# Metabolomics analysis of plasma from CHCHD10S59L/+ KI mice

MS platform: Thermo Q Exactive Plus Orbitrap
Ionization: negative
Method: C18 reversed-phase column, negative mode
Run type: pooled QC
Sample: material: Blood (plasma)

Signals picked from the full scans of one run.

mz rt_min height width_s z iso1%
336.859 0.02 7.2e6 5 1 8
308.864 0.02 3.6e6 4 1 6
326.830 0.02 1.3e6 5 1 9
134.894 0.42 1.2e6 22 - -
144.922 0.46 2.6e6 22 - -
118.926 0.51 1.3e6 20 - -
116.927 0.57 4.2e7 21 - -
261.851 0.57 3.8e6 18 - -
117.927 0.58 4.9e6 21 - -
114.933 0.58 2.2e6 21 - -
207.931 0.59 8.0e6 23 1 3
99.925 0.60 2.0e6 23 - -
235.926 0.61 1.1e7 23 - -
352.854 0.61 3.5e6 18 - -
275.906 0.65 2.5e6 3 1 17
246.887 0.65 2.6e6 3 - -
130.983 0.65 2.2e6 3 1 14
365.884 0.65 2.1e6 3 1 11
291.884 0.65 2.0e6 3 1 5
421.842 0.65 1.4e6 2 1 9
174.955 0.65 3.4e7 3 1 3
288.937 0.65 1.7e7 2 1 14
304.915 0.65 1.1e7 2 1 6
272.959 0.65 7.7e6 2 1 23
418.895 0.65 4.9e6 2 1 18
146.960 0.65 3.8e6 3 1 3
402.917 0.65 3.1e6 2 1 32
434.872 0.65 2.5e6 2 1 8
405.864 0.65 1.8e6 2 1 18
548.853 0.65 1.2e6 2 1 20
225.897 0.66 1.2e6 25 - -
158.978 0.66 1.2e7 4 1 13
372.902 0.66 2.1e6 1 1 7
486.883 0.66 1.4e6 1 1 26
115.920 0.67 2.0e7 21 1 12
132.922 0.67 2.8e6 2 - -
356.924 0.67 2.4e6 1 1 18
440.889 0.67 2.0e6 1 - -
424.912 0.67 1.9e6 1 1 22
242.944 0.67 8.1e6 2 1 4
508.876 0.67 1.4e6 1 1 16
576.863 0.67 1.2e6 1 - -
226.966 0.68 7.8e6 2 1 10
362.941 0.68 6.5e6 2 1 16
378.918 0.68 5.8e6 3 1 6
294.954 0.68 5.0e6 2 1 14
310.932 0.68 4.7e6 3 1 6
446.906 0.68 2.6e6 3 1 8
514.893 0.68 2.1e6 3 1 13
430.929 0.68 1.3e6 2 - -
530.867 0.68 1.9e6 4 - -
582.880 0.68 1.5e6 3 1 14
598.855 0.69 1.7e6 3 - -
462.880 0.69 1.7e6 4 1 9
394.892 0.70 2.1e6 4 - -
666.842 0.70 1.3e6 3 1 17
588.898 0.75 1.9e6 7 - -
334.919 0.75 1.8e6 5 1 8
620.846 0.76 1.1e7 4 1 12
704.808 0.76 6.4e6 4 1 16
756.822 0.76 3.5e6 6 1 20
520.911 0.76 3.4e6 7 1 12
788.770 0.76 3.3e6 4 1 24
672.860 0.76 2.9e6 6 - -
840.783 0.76 2.6e6 5 1 35
856.757 0.76 2.3e6 4 1 30
736.756 0.76 1.7e6 3 1 14
824.809 0.76 1.7e6 6 1 24
740.848 0.76 1.6e6 7 1 16
668.768 0.76 1.4e6 3 1 9
738.802 0.76 1.2e6 3 1 44
112.984 0.76 1.4e8 6 1 2
248.960 0.76 5.3e7 6 1 5
316.948 0.76 3.1e7 6 1 6
332.922 0.76 2.9e7 5 1 6
180.972 0.76 2.7e7 5 1 3
264.935 0.76 2.6e7 4 1 5
400.910 0.76 2.0e7 5 1 6
468.897 0.76 1.7e7 5 1 9
484.871 0.76 1.7e7 4 1 9
128.958 0.76 1.4e7 4 1 2
552.859 0.76 1.4e7 4 1 10
348.896 0.76 1.4e7 4 1 6
416.884 0.76 1.4e7 4 1 8
384.936 0.76 1.3e7 6 1 6
536.885 0.76 1.1e7 5 1 10
568.833 0.76 9.2e6 4 1 13
636.820 0.76 8.6e6 4 1 11
500.845 0.76 8.5e6 4 1 9
604.872 0.76 6.8e6 6 1 10
452.923 0.76 6.8e6 7 1 11
280.909 0.76 6.3e6 4 1 4
688.834 0.76 6.2e6 5 1 14
196.946 0.76 5.7e6 4 1 5
432.858 0.76 4.6e6 4 1 8
772.796 0.76 4.5e6 5 - -
652.794 0.76 4.2e6 4 1 13
720.782 0.76 4.0e6 4 1 14
584.807 0.76 3.8e6 3 1 10
364.870 0.76 3.0e6 4 1 8
